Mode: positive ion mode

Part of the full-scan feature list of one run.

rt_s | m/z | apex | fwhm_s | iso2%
1049 | 582.590 | 1.3e2 | 18 | -
1049 | 563.515 | 1.2e2 | 6 | -
1049 | 419.329 | 1.2e2 | 13 | -
1049 | 495.452 | 1.2e2 | 21 | -
1049 | 473.367 | 1.1e2 | 12 | -
1049 | 624.637 | 8.9e1 | 5 | -
1049 | 772.241 | 7.8e1 | 11 | -
1049 | 490.420 | 7.5e1 | 3 | -
1049 | 713.613 | 6.8e1 | 11 | -
1049 | 470.442 | 5.7e1 | 4 | -
1049 | 457.345 | 5.0e1 | 4 | -
1049 | 229.138 | 4.0e1 | 7 | -
1049 | 587.503 | 1.2e2 | 3 | -
1049 | 558.484 | 1.1e2 | 9 | -
1049 | 777.567 | 1.0e2 | 4 | -
1049 | 411.358 | 7.8e1 | 6 | -
1049 | 786.637 | 7.5e1 | 9 | -
1049 | 448.376 | 6.8e1 | 7 | -
1049 | 693.501 | 5.6e1 | 5 | -
1049 | 291.256 | 5.4e1 | 5 | -
1049 | 381.318 | 5.3e1 | 4 | -
1049 | 532.388 | 4.3e1 | 5 | -
1049 | 570.598 | 3.8e1 | 4 | -
1050 | 561.496 | 1.3e2 | 5 | -
1050 | 733.551 | 1.2e2 | 5 | -
1050 | 574.523 | 1.1e2 | 3 | -
1050 | 616.478 | 1.1e2 | 3 | -
1050 | 533.467 | 1.1e2 | 4 | -
1050 | 662.650 | 1.1e2 | 10 | -
1050 | 526.527 | 1.0e2 | 17 | -
1050 | 793.568 | 9.4e1 | 2 | -
1050 | 539.529 | 9.3e1 | 6 | -
1050 | 453.409 | 8.8e1 | 9 | -
1050 | 797.528 | 8.2e1 | 2 | -
1050 | 732.611 | 7.8e1 | 6 | -
1050 | 425.368 | 7.8e1 | 8 | -
1050 | 749.536 | 7.7e1 | 5 | -
1050 | 462.394 | 7.3e1 | 14 | -
1050 | 595.487 | 6.2e1 | 5 | -
1050 | 446.334 | 6.0e1 | 4 | -
1050 | 533.359 | 5.9e1 | 4 | -
1050 | 448.383 | 5.8e1 | 8 | -
1050 | 436.375 | 5.5e1 | 6 | -
1050 | 834.639 | 4.7e1 | 5 | -
1050 | 803.637 | 4.4e1 | 5 | -
1050 | 560.509 | 1.3e2 | 13 | -
1050 | 581.547 | 1.2e2 | 4 | -
1050 | 547.485 | 1.2e2 | 13 | -
1050 | 565.548 | 1.0e2 | 4 | -
1050 | 687.586 | 8.5e1 | 3 | -
1050 | 742.616 | 8.3e1 | 9 | -
1050 | 690.668 | 8.1e1 | 5 | -
1050 | 409.347 | 6.6e1 | 6 | -
1050 | 471.363 | 6.3e1 | 4 | -
1050 | 597.603 | 5.9e1 | 4 | -
1050 | 368.305 | 5.7e1 | 6 | -
1050 | 426.388 | 5.3e1 | 5 | -
1050 | 689.195 | 4.9e1 | 7 | -
1050 | 444.345 | 4.8e1 | 7 | -
1050 | 799.649 | 4.4e1 | 10 | -
1050 | 541.550 | 3.9e1 | 4 | -
1051 | 505.440 | 1.2e2 | 3 | -
1051 | 676.658 | 1.1e2 | 11 | -
1051 | 607.591 | 9.5e1 | 4 | -
1051 | 420.347 | 6.3e1 | 3 | -
1051 | 291.249 | 5.2e1 | 5 | -
1051 | 706.528 | 4.8e1 | 4 | -
1051 | 689.535 | 1.1e2 | 8 | -
1051 | 704.708 | 4.9e1 | 3 | -
1051 | 430.320 | 3.7e1 | 5 | -
1052 | 624.623 | 1.2e2 | 5 | -
1052 | 523.490 | 1.2e2 | 5 | -
1052 | 654.567 | 1.1e2 | 7 | -
1052 | 657.562 | 9.9e1 | 8 | -
1052 | 743.623 | 7.2e1 | 5 | -
1052 | 716.572 | 6.7e1 | 3 | -
1052 | 754.658 | 6.4e1 | 4 | -
1052 | 498.501 | 6.1e1 | 8 | -
1052 | 763.534 | 6.1e1 | 9 | -
1052 | 338.338 | 5.9e1 | 4 | -
1052 | 610.193 | 5.7e1 | 9 | -
1052 | 336.298 | 5.1e1 | 9 | -
1052 | 406.324 | 3.9e1 | 3 | -
1052 | 534.486 | 1.3e2 | 3 | -
1052 | 510.485 | 1.2e2 | 9 | -
1052 | 463.395 | 1.1e2 | 30 | -
1052 | 439.386 | 1.0e2 | 7 | -
1052 | 433.343 | 6.2e1 | 14 | -
1052 | 651.661 | 5.1e1 | 7 | -
1052 | 768.650 | 5.0e1 | 5 | -
1052 | 537.415 | 4.5e1 | 5 | -
1053 | 467.420 | 1.0e2 | 13 | -
1053 | 478.425 | 8.7e1 | 4 | -
1053 | 661.478 | 6.2e1 | 7 | -
1053 | 511.389 | 4.8e1 | 7 | -
1053 | 591.544 | 1.1e2 | 4 | -
1053 | 466.421 | 9.7e1 | 5 | -
1053 | 611.629 | 4.8e1 | 8 | -
1053 | 383.329 | 4.8e1 | 11 | -
1053 | 472.382 | 4.6e1 | 6 | -
1054 | 481.437 | 9.6e1 | 12 | -
1054 | 645.600 | 7.6e1 | 7 | -
1054 | 450.390 | 7.1e1 | 5 | -
1054 | 394.336 | 6.4e1 | 5 | -
1054 | 660.493 | 4.9e1 | 4 | -
1054 | 583.600 | 4.9e1 | 7 | -
1054 | 704.696 | 4.8e1 | 4 | -
1054 | 229.142 | 3.8e1 | 6 | -
1054 | 355.284 | 3.5e1 | 7 | -
1054 | 593.575 | 1.0e2 | 11 | -
1054 | 610.526 | 1.0e2 | 14 | -
1054 | 512.514 | 8.7e1 | 10 | -
1054 | 435.363 | 6.3e1 | 8 | -
1054 | 756.623 | 6.1e1 | 4 | -
1054 | 790.597 | 5.7e1 | 5 | -
1054 | 998.301 | 4.7e1 | 6 | -
1054 | 789.617 | 3.8e1 | 4 | -
1054 | 398.359 | 3.6e1 | 5 | -
1055 | 612.530 | 1.3e2 | 6 | -
1055 | 577.528 | 1.3e2 | 6 | -
1055 | 579.548 | 1.2e2 | 5 | -
1055 | 558.474 | 1.2e2 | 5 | -
1055 | 491.425 | 1.1e2 | 13 | -
1055 | 616.576 | 9.9e1 | 4 | -
1055 | 741.644 | 4.6e1 | 3 | -
1055 | 796.684 | 3.2e1 | 3 | -
1055 | 630.583 | 1.1e2 | 7 | -
1055 | 660.632 | 1.1e2 | 8 | -
1055 | 599.515 | 1.1e2 | 18 | -
1055 | 464.409 | 9.6e1 | 20 | -
1055 | 674.652 | 8.9e1 | 11 | -
1055 | 514.428 | 8.7e1 | 12 | -
1055 | 705.529 | 7.9e1 | 2 | -
1055 | 689.525 | 7.4e1 | 5 | -
1055 | 102.092 | 6.3e1 | 11 | -
1055 | 739.612 | 5.7e1 | 6 | -
1055 | 716.698 | 4.8e1 | 4 | -
1055 | 358.262 | 4.5e1 | 8 | -
1056 | 619.583 | 9.1e1 | 5 | -
1056 | 525.509 | 8.0e1 | 6 | -
1056 | 667.607 | 8.0e1 | 4 | -
1056 | 391.286 | 6.6e1 | 4 | -
1056 | 1000.297 | 3.6e1 | 6 | -
1056 | 673.579 | 8.8e1 | 3 | -
1056 | 728.592 | 8.1e1 | 4 | -
1056 | 595.483 | 6.1e1 | 5 | -
1056 | 426.383 | 5.4e1 | 14 | -
1056 | 470.459 | 4.9e1 | 5 | -
1056 | 777.567 | 4.5e1 | 3 | -
1056 | 541.557 | 3.7e1 | 2 | -
1057 | 533.371 | 1.1e2 | 10 | -
1057 | 385.290 | 6.7e1 | 7 | -
1057 | 621.425 | 5.8e1 | 4 | -
1057 | 677.667 | 5.5e1 | 6 | -
1057 | 793.576 | 4.2e1 | 6 | -
1057 | 371.277 | 7.9e1 | 5 | -
1057 | 399.312 | 7.2e1 | 5 | -
1057 | 229.139 | 5.8e1 | 14 | -
1057 | 173.080 | 3.4e1 | 10 | -
1057 | 821.569 | 3.2e1 | 5 | -
1058 | 313.235 | 1.2e2 | 19 | -
1058 | 415.302 | 1.1e2 | 15 | -
1058 | 425.369 | 8.1e1 | 3 | -
1058 | 737.579 | 7.5e1 | 5 | -
1058 | 434.376 | 6.3e1 | 5 | -
1058 | 505.323 | 6.2e1 | 5 | -
1058 | 687.195 | 4.4e1 | 3 | -
1058 | 527.438 | 1.1e2 | 3 | -
1058 | 479.421 | 1.1e2 | 5 | -
1058 | 215.125 | 6.5e1 | 30 | -
1058 | 259.154 | 4.0e1 | 9 | -
1058 | 761.218 | 3.6e1 | 6 | -
1059 | 473.361 | 1.3e2 | 3 | -
1059 | 589.529 | 1.2e2 | 10 | -
1059 | 429.315 | 1.1e2 | 20 | -
1059 | 597.501 | 1.1e2 | 5 | -
1059 | 518.453 | 1.0e2 | 11 | -
1059 | 540.449 | 9.6e1 | 12 | -
1059 | 471.361 | 7.4e1 | 9 | -
1059 | 688.663 | 7.2e1 | 6 | -
1059 | 774.237 | 6.2e1 | 6 | -
1059 | 781.186 | 5.0e1 | 4 | -
1059 | 679.450 | 4.8e1 | 5 | -
1059 | 217.105 | 1.2e2 | 43 | -
1059 | 609.597 | 9.4e1 | 5 | -
1059 | 703.550 | 9.4e1 | 11 | -
1059 | 749.539 | 7.4e1 | 5 | -
1059 | 772.249 | 5.8e1 | 10 | -
1059 | 744.568 | 5.8e1 | 4 | -
1060 | 605.563 | 1.2e2 | 9 | -
1060 | 535.478 | 1.2e2 | 5 | -
1060 | 492.442 | 1.1e2 | 19 | -
1060 | 499.398 | 1.1e2 | 6 | -
1060 | 641.536 | 1.0e2 | 6 | -
1060 | 431.331 | 8.9e1 | 18 | -
1060 | 707.510 | 8.5e1 | 5 | -
1060 | 638.540 | 5.9e1 | 5 | -
1060 | 436.379 | 5.7e1 | 7 | -
1060 | 498.496 | 5.4e1 | 4 | -
1060 | 358.257 | 5.3e1 | 4 | -
1060 | 412.374 | 4.4e1 | 4 | -
1060 | 694.495 | 4.1e1 | 3 | -
1060 | 698.603 | 1.2e2 | 8 | -
1060 | 478.427 | 1.0e2 | 8 | -
1060 | 567.462 | 8.9e1 | 7 | -
1060 | 624.640 | 8.6e1 | 6 | -
1060 | 490.420 | 7.9e1 | 10 | -
1060 | 751.520 | 4.6e1 | 6 | -
1060 | 195.125 | 4.1e1 | 5 | -
1060 | 523.850 | 3.5e1 | 4 | -
1061 | 662.638 | 1.2e2 | 8 | -
1061 | 654.580 | 1.2e2 | 5 | -
1061 | 599.507 | 1.0e2 | 6 | -
1061 | 466.418 | 9.8e1 | 8 | -
1061 | 504.441 | 9.1e1 | 8 | -
1061 | 417.319 | 7.3e1 | 3 | -
1061 | 716.548 | 5.2e1 | 3 | -
1061 | 786.622 | 4.9e1 | 5 | -
1061 | 556.574 | 4.6e1 | 5 | -
1061 | 430.323 | 4.5e1 | 9 | -
1061 | 757.629 | 4.4e1 | 4 | -
1061 | 612.538 | 1.3e2 | 6 | -
1061 | 459.348 | 1.2e2 | 26 | -
1061 | 610.622 | 1.2e2 | 9 | -
1061 | 545.474 | 1.1e2 | 3 | -
1061 | 644.603 | 9.5e1 | 11 | -
1061 | 610.517 | 8.2e1 | 5 | -
1061 | 371.283 | 8.2e1 | 6 | -
1061 | 652.665 | 7.3e1 | 7 | -
1061 | 488.401 | 7.3e1 | 4 | -
1061 | 484.486 | 4.0e1 | 7 | -
1061 | 716.703 | 3.8e1 | 5 | -
1062 | 560.501 | 1.3e2 | 13 | -
1062 | 451.391 | 1.2e2 | 33 | -
1062 | 699.589 | 1.2e2 | 4 | -
1062 | 530.452 | 1.0e2 | 9 | -
1062 | 380.326 | 9.4e1 | 37 | -
1062 | 423.351 | 8.7e1 | 8 | -
1062 | 547.389 | 8.5e1 | 9 | -
1062 | 692.677 | 7.2e1 | 4 | -
1062 | 368.304 | 6.3e1 | 10 | -
1062 | 381.323 | 5.3e1 | 7 | -
1062 | 760.221 | 4.7e1 | 7 | -
1062 | 768.661 | 4.0e1 | 3 | -
1062 | 424.368 | 1.2e2 | 7 | -
1062 | 630.577 | 1.2e2 | 6 | -
1062 | 407.333 | 1.1e2 | 36 | -
1062 | 437.377 | 9.7e1 | 7 | -
1062 | 583.486 | 9.6e1 | 13 | -
1062 | 687.595 | 9.2e1 | 6 | -
1062 | 516.433 | 8.3e1 | 7 | -
1062 | 476.405 | 7.8e1 | 7 | -
1062 | 717.577 | 7.6e1 | 4 | -
1062 | 713.617 | 7.2e1 | 3 | -
1062 | 338.339 | 4.8e1 | 8 | -
1062 | 773.623 | 4.8e1 | 4 | -
1062 | 354.285 | 4.6e1 | 4 | -
1063 | 543.447 | 1.2e2 | 4 | -
1063 | 499.402 | 1.2e2 | 4 | -
1063 | 540.541 | 1.1e2 | 8 | -
1063 | 515.423 | 1.1e2 | 20 | -
1063 | 676.670 | 8.7e1 | 5 | -
1063 | 672.531 | 7.9e1 | 4 | -
1063 | 688.669 | 7.9e1 | 4 | -
1063 | 690.667 | 7.9e1 | 6 | -
1063 | 644.503 | 6.9e1 | 8 | -
1063 | 493.439 | 1.2e2 | 21 | -
1063 | 506.454 | 1.2e2 | 24 | -
1063 | 447.360 | 1.1e2 | 19 | -
1063 | 674.644 | 9.1e1 | 5 | -
1063 | 417.313 | 7.8e1 | 5 | -
1063 | 448.373 | 7.2e1 | 6 | -
1063 | 727.631 | 6.4e1 | 6 | -
1063 | 413.270 | 4.6e1 | 6 | -
1064 | 546.486 | 1.2e2 | 12 | -
1064 | 547.490 | 1.1e2 | 4 | -
1064 | 530.444 | 1.1e2 | 11 | -
1064 | 569.473 | 1.0e2 | 7 | -
1064 | 616.579 | 1.0e2 | 4 | -
1064 | 662.649 | 1.0e2 | 7 | -
1064 | 467.425 | 9.9e1 | 11 | -
1064 | 415.305 | 9.6e1 | 4 | -
1064 | 431.334 | 8.9e1 | 8 | -
1064 | 526.528 | 8.8e1 | 7 | -
1064 | 649.642 | 5.9e1 | 4 | -
1064 | 461.287 | 4.8e1 | 8 | -
1064 | 403.304 | 4.0e1 | 4 | -
1064 | 301.160 | 3.6e1 | 7 | -
1064 | 702.544 | 1.3e2 | 12 | -
1064 | 459.353 | 1.1e2 | 6 | -
1064 | 627.542 | 1.0e2 | 17 | -
1064 | 453.403 | 1.0e2 | 8 | -
1064 | 541.447 | 1.0e2 | 6 | -
1064 | 489.412 | 9.7e1 | 5 | -
1064 | 511.492 | 9.5e1 | 35 | -
1064 | 425.370 | 8.8e1 | 6 | -
1064 | 502.414 | 8.2e1 | 6 | -
1064 | 435.369 | 8.1e1 | 3 | -
1064 | 740.637 | 7.5e1 | 6 | -
1064 | 705.527 | 7.3e1 | 5 | -
1064 | 514.427 | 6.5e1 | 4 | -
1064 | 533.358 | 6.4e1 | 6 | -
1064 | 711.605 | 6.0e1 | 8 | -
1064 | 741.631 | 5.5e1 | 6 | -
1064 | 719.537 | 5.0e1 | 7 | -
1064 | 759.223 | 4.2e1 | 4 | -
1064 | 772.235 | 4.2e1 | 5 | -
1065 | 593.568 | 1.3e2 | 7 | -
1065 | 517.438 | 1.2e2 | 5 | -
1065 | 501.414 | 1.2e2 | 8 | -
1065 | 424.363 | 1.1e2 | 10 | -
1065 | 612.526 | 1.1e2 | 6 | -
1065 | 668.608 | 8.9e1 | 5 | -
1065 | 450.393 | 8.8e1 | 8 | -
1065 | 678.671 | 8.7e1 | 4 | -
1065 | 422.356 | 7.0e1 | 11 | -
1065 | 349.292 | 4.7e1 | 6 | -
1065 | 904.707 | 4.2e1 | 6 | -
1065 | 491.423 | 1.3e2 | 7 | -
1065 | 461.378 | 1.1e2 | 28 | -
1065 | 439.389 | 1.1e2 | 15 | -
1065 | 515.428 | 1.0e2 | 11 | -
1065 | 643.555 | 9.7e1 | 6 | -
1065 | 616.467 | 8.8e1 | 3 | -
1065 | 663.469 | 6.4e1 | 5 | -
1065 | 702.677 | 6.3e1 | 10 | -
1065 | 689.659 | 5.8e1 | 3 | -
1065 | 652.570 | 5.7e1 | 3 | -
1065 | 511.393 | 5.7e1 | 5 | -
1065 | 772.624 | 5.4e1 | 10 | -
1065 | 434.366 | 5.1e1 | 4 | -
1065 | 731.580 | 4.8e1 | 3 | -
1065 | 355.280 | 3.6e1 | 3 | -
1066 | 419.331 | 1.2e2 | 11 | -
1066 | 520.467 | 1.2e2 | 3 | -
1066 | 438.383 | 1.2e2 | 7 | -
1066 | 451.396 | 1.2e2 | 10 | -
1066 | 495.451 | 1.2e2 | 3 | -
1066 | 554.562 | 1.1e2 | 7 | -
1066 | 553.545 | 1.1e2 | 3 | -
1066 | 682.606 | 9.4e1 | 2 | -
1066 | 395.333 | 8.8e1 | 4 | -
1066 | 397.339 | 8.7e1 | 4 | -
1066 | 488.400 | 8.2e1 | 3 | -
1066 | 408.357 | 7.9e1 | 4 | -
1066 | 610.184 | 7.9e1 | 14 | -
1066 | 746.568 | 7.6e1 | 5 | -
1066 | 457.342 | 6.0e1 | 4 | -
1066 | 790.599 | 5.1e1 | 3 | -
1066 | 907.260 | 3.3e1 | 5 | -
1066 | 656.566 | 1.3e2 | 5 | -
1066 | 702.551 | 1.1e2 | 5 | -
1066 | 599.512 | 1.1e2 | 5 | -
1066 | 630.596 | 1.1e2 | 3 | -
1066 | 641.548 | 1.1e2 | 5 | -
1066 | 480.438 | 1.1e2 | 13 | -
1066 | 481.440 | 1.1e2 | 15 | -
1066 | 421.348 | 1.0e2 | 19 | -
1066 | 647.608 | 1.0e2 | 6 | -
1066 | 464.406 | 9.8e1 | 8 | -
1066 | 433.349 | 9.2e1 | 16 | -
1066 | 423.359 | 8.7e1 | 6 | -
1066 | 411.354 | 8.7e1 | 14 | -
1066 | 393.314 | 8.0e1 | 4 | -
1066 | 672.636 | 7.2e1 | 4 | -
1066 | 652.675 | 6.6e1 | 4 | -
1066 | 291.254 | 4.6e1 | 8 | -
1066 | 624.202 | 3.5e1 | 3 | -
1067 | 533.472 | 1.3e2 | 7 | -
1067 | 644.597 | 1.1e2 | 5 | -
1067 | 352.300 | 4.3e1 | 7 | -
1067 | 698.618 | 1.1e2 | 3 | -
1067 | 616.570 | 1.0e2 | 3 | -
1067 | 715.594 | 6.6e1 | 7 | -
1067 | 436.369 | 6.5e1 | 5 | -
1067 | 367.319 | 5.5e1 | 9 | -
1067 | 195.121 | 4.7e1 | 7 | -
1067 | 706.537 | 4.7e1 | 3 | -
1068 | 487.819 | 1.0e2 | 5 | -
1068 | 659.632 | 8.2e1 | 4 | -
1069 | 104.009 | 1.0e2 | 2 | -
1069 | 103.014 | 8.1e1 | 3 | -
1070 | 195.996 | 7.9e1 | 4 | -
1070 | 462.827 | 7.8e1 | 3 | -
1071 | 173.965 | 8.8e1 | 3 | -
1071 | 301.896 | 6.0e1 | 4 | -
1072 | 130.010 | 9.7e1 | 9 | -
1072 | 282.911 | 5.6e1 | 4 | -
1072 | 199.987 | 8.7e1 | 7 | -
1072 | 277.861 | 8.4e1 | 8 | -
1072 | 163.993 | 5.9e1 | 10 | -
1073 | 289.855 | 9.2e1 | 5 | -
1073 | 112.961 | 5.8e1 | 16 | -
1073 | 126.964 | 5.4e1 | 7 | -
1073 | 102.014 | 5.0e1 | 11 | -
1073 | 110.521 | 7.8e1 | 15 | -
1073 | 253.840 | 4.9e1 | 5 | -
1073 | 420.788 | 3.7e1 | 6 | -
1073 | 127.967 | 3.4e1 | 11 | -
1073 | 416.783 | 3.2e1 | 8 | -
